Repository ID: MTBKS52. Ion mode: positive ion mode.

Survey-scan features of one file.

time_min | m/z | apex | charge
12.08 | 436.282 | 3.9e1 | -
12.08 | 115.965 | 2.6e1 | -
12.08 | 184.984 | 2.6e1 | -
12.09 | 459.320 | 2.7e1 | -
12.11 | 184.989 | 3.5e1 | -
12.12 | 415.301 | 6.1e1 | 1
12.12 | 597.299 | 4.4e1 | -
12.12 | 262.141 | 2.5e1 | -
12.12 | 182.969 | 2.3e1 | -
12.13 | 113.965 | 3.2e1 | -
12.14 | 141.963 | 5.4e1 | -
12.14 | 393.320 | 3.6e1 | -
12.14 | 469.381 | 1.5e1 | -
12.15 | 576.399 | 1.9e1 | -
12.15 | 158.000 | 1.7e1 | -
12.15 | 314.038 | 1.3e1 | -
12.16 | 480.310 | 4.5e1 | -
12.17 | 381.334 | 5.3e1 | -
12.18 | 158.965 | 5.5e1 | -
12.18 | 371.276 | 4.6e1 | -
12.18 | 337.279 | 4.1e1 | -
12.19 | 184.981 | 2.9e1 | -
12.19 | 459.336 | 2.2e1 | -
12.19 | 561.264 | 1.7e1 | -
12.19 | 143.963 | 3.6e1 | -
12.19 | 653.212 | 1.5e1 | -
12.19 | 276.634 | 1.4e1 | -
12.19 | 516.383 | 1.3e1 | -
12.20 | 350.322 | 3.5e1 | -
12.21 | 493.305 | 1.4e1 | -
12.22 | 415.215 | 3.7e1 | -
12.22 | 598.275 | 2.4e1 | -
12.22 | 489.159 | 1.9e1 | -
12.24 | 158.962 | 4.3e1 | -
12.24 | 371.271 | 3.5e1 | -
12.24 | 113.965 | 3.8e1 | -
12.25 | 438.375 | 2.4e1 | -
12.26 | 243.888 | 1.5e1 | -
12.28 | 380.327 | 3.2e1 | -
12.28 | 524.355 | 3.1e1 | -
12.28 | 350.321 | 2.6e1 | -
12.28 | 499.330 | 2.1e1 | -
12.29 | 128.952 | 1.6e1 | -
12.30 | 141.961 | 4.7e1 | -
12.30 | 158.007 | 2.4e1 | -
12.31 | 137.967 | 1.6e1 | -
12.31 | 488.347 | 1.6e1 | -
12.32 | 433.234 | 6.4e1 | -
12.32 | 140.992 | 2.5e1 | -
12.33 | 703.390 | 1.5e1 | -
12.34 | 113.016 | 2.3e1 | -
12.35 | 184.988 | 4.3e1 | -
12.35 | 111.520 | 3.8e1 | -
12.35 | 110.018 | 3.1e1 | -
12.35 | 380.339 | 2.1e1 | -
12.37 | 489.274 | 1.9e1 | -
12.38 | 182.967 | 3.2e1 | -
12.38 | 128.950 | 1.8e1 | -
12.38 | 101.071 | 1.4e1 | -
12.39 | 145.953 | 1.7e1 | -
12.40 | 243.887 | 1.7e1 | -
12.40 | 434.232 | 1.5e1 | -
12.41 | 101.073 | 1.8e1 | -
12.42 | 139.989 | 5.1e1 | -
12.43 | 471.254 | 1.5e1 | -
12.44 | 371.279 | 1.5e1 | -
12.45 | 182.970 | 2.8e1 | -
12.45 | 165.988 | 1.5e1 | -
12.46 | 140.993 | 2.5e1 | -
12.47 | 113.962 | 3.0e1 | -
12.48 | 143.961 | 3.2e1 | -
12.50 | 433.242 | 2.7e1 | -
12.50 | 355.287 | 1.9e1 | -
12.50 | 507.290 | 1.4e1 | -
12.51 | 556.443 | 3.4e1 | -
12.51 | 241.884 | 1.7e1 | -
12.52 | 111.519 | 3.9e1 | -
12.52 | 513.406 | 1.4e1 | -
12.52 | 512.415 | 3.9e1 | -
12.52 | 115.966 | 3.1e1 | -
12.52 | 424.361 | 1.3e1 | -
12.54 | 113.964 | 3.7e1 | -
12.55 | 561.392 | 2.0e1 | -
12.56 | 468.380 | 2.7e1 | -
12.57 | 140.997 | 2.5e1 | -
12.57 | 142.983 | 1.5e1 | -
12.57 | 141.970 | 5.3e1 | -
12.59 | 473.345 | 2.9e1 | -
12.60 | 243.885 | 1.7e1 | -
12.61 | 512.405 | 4.9e1 | -
12.62 | 143.961 | 3.3e1 | -
12.63 | 130.971 | 1.4e1 | -
12.64 | 184.990 | 4.7e1 | -
12.64 | 526.420 | 1.4e1 | -
12.65 | 415.240 | 2.7e1 | -
12.66 | 517.368 | 2.8e1 | -
12.66 | 140.994 | 2.6e1 | -
12.68 | 468.385 | 4.6e1 | -
12.68 | 473.342 | 4.8e1 | -
12.68 | 223.988 | 1.6e1 | -
12.69 | 546.324 | 4.9e1 | -
12.69 | 452.389 | 2.9e1 | -
12.70 | 117.960 | 1.6e1 | -
12.71 | 111.520 | 3.5e1 | -
12.71 | 517.389 | 2.4e1 | -
12.72 | 622.362 | 3.3e1 | -
12.72 | 243.884 | 1.8e1 | -
12.73 | 112.517 | 2.6e1 | -
12.73 | 158.006 | 1.5e1 | -
12.74 | 186.980 | 2.8e1 | -
12.74 | 145.956 | 2.3e1 | -
12.76 | 184.984 | 4.9e1 | -
12.76 | 589.355 | 1.9e1 | -
12.76 | 433.240 | 1.7e1 | -
12.76 | 363.316 | 1.6e1 | -
12.77 | 812.448 | 2.0e1 | -
12.77 | 101.072 | 1.7e1 | -
12.78 | 182.971 | 3.2e1 | -
12.79 | 429.312 | 6.7e1 | -
12.79 | 407.335 | 3.0e1 | -
12.79 | 115.969 | 3.3e1 | -
12.79 | 546.311 | 2.8e1 | -
12.79 | 100.009 | 1.6e1 | -
12.79 | 223.984 | 1.4e1 | -
12.79 | 303.684 | 1.4e1 | -
12.81 | 184.989 | 4.9e1 | -
12.82 | 489.259 | 4.7e1 | -
12.82 | 468.386 | 3.1e1 | -
12.82 | 140.998 | 2.7e1 | -
12.82 | 394.356 | 1.6e1 | -
12.82 | 517.365 | 1.6e1 | -
12.82 | 128.952 | 1.5e1 | -
12.84 | 489.269 | 4.7e1 | -
12.85 | 424.364 | 2.8e1 | -
12.85 | 261.222 | 1.4e1 | -
12.85 | 812.440 | 3.4e1 | -
12.86 | 471.243 | 3.6e1 | -
12.86 | 243.886 | 1.9e1 | -
12.86 | 165.986 | 1.8e1 | -
12.87 | 385.290 | 4.1e1 | -
12.87 | 563.190 | 2.3e1 | -
12.88 | 565.196 | 3.7e1 | -
12.88 | 532.273 | 1.7e1 | -
12.89 | 408.366 | 3.8e1 | -
12.89 | 110.018 | 3.0e1 | -
12.89 | 407.329 | 2.7e1 | -
12.89 | 468.381 | 2.7e1 | -
12.90 | 489.261 | 4.2e1 | -
12.90 | 112.520 | 2.1e1 | -
12.92 | 363.306 | 3.5e1 | -
12.94 | 491.279 | 5.9e1 | 1
12.94 | 813.468 | 3.0e1 | -
12.94 | 394.347 | 2.4e1 | -
12.94 | 1017.551 | 1.4e1 | -
12.95 | 531.260 | 5.3e1 | -
12.95 | 546.319 | 5.1e1 | -
12.95 | 548.362 | 2.0e1 | -
12.95 | 115.965 | 3.2e1 | -
12.96 | 335.259 | 4.9e1 | -
12.96 | 158.963 | 3.1e1 | -
12.96 | 747.416 | 2.8e1 | -
12.97 | 429.318 | 4.6e1 | -
12.99 | 812.456 | 6.5e1 | -
12.99 | 452.388 | 1.8e1 | -
13.00 | 464.219 | 2.6e1 | -
13.00 | 719.353 | 2.3e1 | -
13.00 | 336.258 | 2.0e1 | -
13.00 | 567.210 | 1.7e1 | -
13.01 | 565.206 | 3.1e1 | -
13.01 | 241.888 | 2.2e1 | -
13.01 | 474.268 | 2.0e1 | -
13.01 | 145.955 | 1.5e1 | -
13.01 | 165.983 | 2.0e1 | -
13.01 | 589.353 | 2.0e1 | -
13.02 | 588.365 | 3.8e1 | -
13.02 | 271.083 | 2.9e1 | -
13.02 | 452.388 | 1.8e1 | -
13.02 | 722.506 | 1.4e1 | -
13.03 | 143.960 | 3.6e1 | -
13.03 | 271.089 | 2.3e1 | -
13.03 | 350.319 | 1.6e1 | -
13.05 | 408.362 | 2.8e1 | 1
13.05 | 303.686 | 2.3e1 | -
13.05 | 926.421 | 1.7e1 | -
13.05 | 117.955 | 1.3e1 | -
13.06 | 550.408 | 5.1e1 | -
13.06 | 812.450 | 5.0e1 | -
13.06 | 742.471 | 3.7e1 | -
13.06 | 100.012 | 1.8e1 | -
13.06 | 829.437 | 1.6e1 | -
13.06 | 145.951 | 1.5e1 | -
13.06 | 182.960 | 2.9e1 | -
13.07 | 693.453 | 5.4e1 | -
13.07 | 742.460 | 4.7e1 | 1
13.07 | 112.517 | 2.6e1 | -
13.07 | 678.461 | 1.4e1 | -
13.08 | 659.358 | 7.2e1 | -
13.08 | 588.356 | 4.5e1 | -
13.08 | 747.420 | 4.0e1 | -
13.08 | 464.217 | 3.2e1 | -
13.08 | 634.437 | 2.2e1 | -
13.08 | 303.693 | 1.8e1 | -
13.08 | 101.070 | 1.6e1 | -
13.09 | 926.435 | 2.9e1 | -
13.09 | 813.464 | 2.8e1 | -
13.10 | 466.217 | 7.6e1 | 2
13.10 | 111.519 | 3.9e1 | -
13.11 | 712.462 | 7.6e1 | -
13.11 | 271.190 | 2.8e1 | -
13.11 | 855.513 | 1.7e1 | -
13.12 | 186.972 | 2.5e1 | -
13.14 | 353.268 | 6.8e1 | -
13.15 | 279.202 | 3.3e1 | -
13.15 | 140.997 | 2.9e1 | -
13.15 | 595.289 | 2.9e1 | -
13.16 | 243.880 | 2.1e1 | -
13.17 | 261.222 | 2.2e1 | -
13.18 | 546.383 | 4.1e1 | -
13.18 | 812.443 | 2.9e1 | -
13.18 | 897.507 | 2.0e1 | -
13.18 | 391.194 | 1.5e1 | -
13.19 | 338.278 | 7.7e1 | -
13.19 | 891.531 | 2.9e1 | 1
13.19 | 158.962 | 2.8e1 | -
13.19 | 682.325 | 2.4e1 | -
13.19 | 182.963 | 2.3e1 | -
13.19 | 128.954 | 1.4e1 | -
13.20 | 143.959 | 4.5e1 | -
13.22 | 418.238 | 4.4e1 | -
13.22 | 925.426 | 1.7e1 | -
13.22 | 165.990 | 1.6e1 | -
13.23 | 113.968 | 1.7e1 | -
13.23 | 155.009 | 1.6e1 | -
13.23 | 101.067 | 1.5e1 | -
13.23 | 339.278 | 2.5e1 | -
13.25 | 243.886 | 2.5e1 | -
13.25 | 366.364 | 1.5e1 | -
13.25 | 527.430 | 1.4e1 | -
13.26 | 591.089 | 2.3e1 | 1
13.26 | 545.379 | 2.1e1 | -
13.26 | 142.988 | 1.8e1 | -
13.26 | 101.072 | 1.5e1 | -
13.27 | 115.964 | 3.3e1 | -
13.27 | 533.370 | 1.3e1 | -
13.28 | 458.231 | 1.5e1 | -
13.30 | 263.238 | 7.1e1 | 1
13.30 | 112.516 | 3.1e1 | -
13.31 | 457.229 | 5.7e1 | -
13.32 | 457.234 | 5.3e1 | -
13.32 | 182.967 | 2.9e1 | -
13.32 | 165.995 | 1.7e1 | -
13.32 | 395.085 | 1.4e1 | -
13.32 | 927.410 | 1.3e1 | -
13.33 | 186.975 | 3.4e1 | -
13.34 | 269.174 | 1.5e1 | -
13.35 | 139.987 | 6.9e1 | -
13.35 | 111.519 | 4.7e1 | -
13.35 | 530.161 | 1.4e1 | -
13.36 | 143.959 | 4.7e1 | -
13.36 | 113.016 | 3.0e1 | -
13.38 | 353.269 | 6.6e1 | -
13.38 | 184.986 | 5.5e1 | -
13.38 | 243.884 | 2.3e1 | -
13.38 | 100.011 | 1.8e1 | -
13.39 | 141.960 | 3.2e1 | -
13.39 | 112.519 | 2.8e1 | -
13.39 | 186.971 | 2.8e1 | -
13.39 | 354.280 | 2.1e1 | -
13.39 | 339.276 | 1.7e1 | -
13.39 | 154.971 | 1.4e1 | -
13.40 | 487.356 | 3.8e1 | -
13.40 | 869.473 | 1.9e1 | -
13.40 | 467.261 | 1.6e1 | -
13.41 | 482.402 | 2.4e1 | -
13.41 | 158.968 | 2.2e1 | -
13.42 | 101.070 | 1.6e1 | -
13.43 | 186.978 | 3.0e1 | -
13.43 | 570.448 | 1.6e1 | -
13.44 | 115.967 | 2.5e1 | -
13.44 | 113.962 | 2.1e1 | -
13.44 | 493.157 | 1.7e1 | -
13.45 | 509.280 | 4.3e1 | -
13.45 | 145.953 | 1.6e1 | -
13.45 | 779.455 | 1.6e1 | -
13.45 | 335.261 | 3.4e1 | -
13.45 | 182.963 | 2.7e1 | -
13.45 | 165.992 | 1.4e1 | -
13.47 | 540.196 | 5.4e1 | -
13.47 | 457.227 | 2.0e1 | -
13.49 | 1020.443 | 1.8e1 | -
13.49 | 113.965 | 1.4e1 | -
13.50 | 537.188 | 5.2e1 | -
13.50 | 509.286 | 4.9e1 | -
13.50 | 521.225 | 2.7e1 | -
13.50 | 540.682 | 1.7e1 | -
13.50 | 506.254 | 5.7e1 | -
13.50 | 918.498 | 2.7e1 | -
13.50 | 223.987 | 1.7e1 | -
13.50 | 466.412 | 1.3e1 | -
13.51 | 578.185 | 4.5e1 | 1
13.51 | 532.351 | 3.8e1 | -
13.51 | 141.961 | 2.9e1 | -
13.52 | 491.269 | 7.6e1 | -
13.52 | 511.723 | 3.1e1 | -
13.52 | 101.074 | 2.0e1 | -
13.53 | 291.605 | 4.0e1 | -
13.53 | 943.507 | 1.6e1 | -
13.53 | 587.354 | 1.6e1 | -
13.54 | 143.962 | 3.3e1 | -
13.54 | 992.542 | 2.1e1 | -
13.54 | 165.985 | 1.6e1 | -
13.54 | 339.279 | 1.5e1 | -
13.55 | 473.266 | 5.6e1 | -
13.55 | 449.256 | 2.6e1 | -
13.55 | 443.335 | 2.4e1 | -
13.55 | 464.210 | 2.4e1 | -
13.55 | 685.120 | 2.2e1 | -
13.56 | 484.273 | 6.0e1 | -
13.56 | 113.014 | 2.3e1 | -
13.56 | 540.672 | 1.9e1 | -
13.56 | 1049.443 | 1.4e1 | -
13.56 | 947.500 | 4.9e1 | -
13.56 | 888.516 | 4.7e1 | -
13.56 | 991.551 | 3.4e1 | -
13.56 | 510.254 | 3.2e1 | -
13.56 | 916.554 | 1.9e1 | -
13.56 | 1024.427 | 1.9e1 | -
13.56 | 1018.438 | 1.8e1 | -
13.56 | 145.951 | 1.6e1 | -
13.56 | 691.431 | 1.6e1 | -
13.57 | 711.195 | 6.1e1 | 1
13.57 | 528.321 | 5.8e1 | -
13.57 | 467.262 | 3.2e1 | -
13.58 | 536.187 | 4.8e1 | -
13.58 | 1023.453 | 4.6e1 | -
13.58 | 705.339 | 2.7e1 | 2
13.58 | 269.096 | 1.7e1 | -
13.58 | 421.348 | 1.3e1 | -
13.59 | 511.716 | 4.4e1 | -
13.59 | 300.974 | 3.4e1 | -
13.59 | 512.727 | 2.4e1 | -
13.59 | 780.795 | 1.9e1 | -
13.59 | 485.265 | 1.8e1 | -
13.60 | 540.182 | 6.8e1 | -
13.60 | 449.264 | 3.8e1 | -
13.60 | 158.965 | 1.8e1 | -
13.61 | 271.094 | 6.5e1 | 2
13.61 | 987.516 | 6.4e1 | 1
13.61 | 473.257 | 4.7e1 | 1
13.61 | 917.499 | 7.1e1 | -
13.61 | 271.089 | 6.0e1 | -
13.61 | 491.276 | 5.2e1 | -
13.61 | 512.222 | 4.8e1 | -
13.62 | 538.183 | 3.4e1 | -
13.62 | 1504.719 | 2.7e1 | -
13.62 | 973.457 | 2.5e1 | -
13.62 | 709.198 | 2.1e1 | -
13.63 | 543.176 | 2.1e1 | -
13.63 | 1048.427 | 1.4e1 | -
13.63 | 537.681 | 1.4e1 | -
13.64 | 270.598 | 3.5e1 | -
13.64 | 685.111 | 2.2e1 | -
13.65 | 639.122 | 3.1e1 | -
13.65 | 1024.436 | 3.0e1 | -
13.65 | 111.117 | 1.4e1 | -
13.67 | 313.266 | 4.8e1 | -
13.67 | 304.969 | 4.3e1 | -
13.67 | 291.110 | 3.2e1 | -
13.67 | 973.409 | 2.4e1 | -
13.67 | 143.962 | 3.5e1 | -
13.68 | 304.976 | 4.4e1 | -
13.68 | 443.336 | 2.2e1 | -
13.68 | 158.961 | 2.0e1 | -
13.69 | 418.249 | 3.5e1 | -
13.69 | 422.377 | 1.9e1 | -
13.70 | 113.018 | 2.1e1 | -
13.71 | 532.350 | 2.7e1 | -
13.71 | 685.130 | 1.4e1 | -
13.72 | 537.186 | 4.2e1 | -
13.72 | 584.466 | 2.1e1 | -
13.72 | 142.991 | 1.6e1 | -
13.73 | 277.213 | 7.5e1 | -
13.73 | 918.507 | 2.5e1 | -
13.74 | 271.098 | 3.4e1 | -
13.75 | 243.889 | 2.9e1 | -
13.77 | 263.234 | 4.1e1 | -
13.77 | 115.963 | 2.4e1 | -
13.77 | 493.164 | 1.7e1 | -
13.77 | 223.984 | 1.4e1 | -
13.78 | 545.373 | 4.8e1 | -
13.78 | 101.070 | 2.8e1 | -
13.78 | 540.199 | 2.3e1 | -
13.78 | 512.412 | 2.3e1 | -
13.78 | 607.259 | 2.3e1 | -
13.78 | 141.956 | 1.8e1 | -
13.79 | 143.960 | 4.1e1 | -
13.79 | 117.962 | 1.7e1 | -
13.80 | 184.988 | 5.8e1 | -
13.80 | 243.884 | 3.1e1 | -
13.80 | 457.223 | 2.4e1 | -
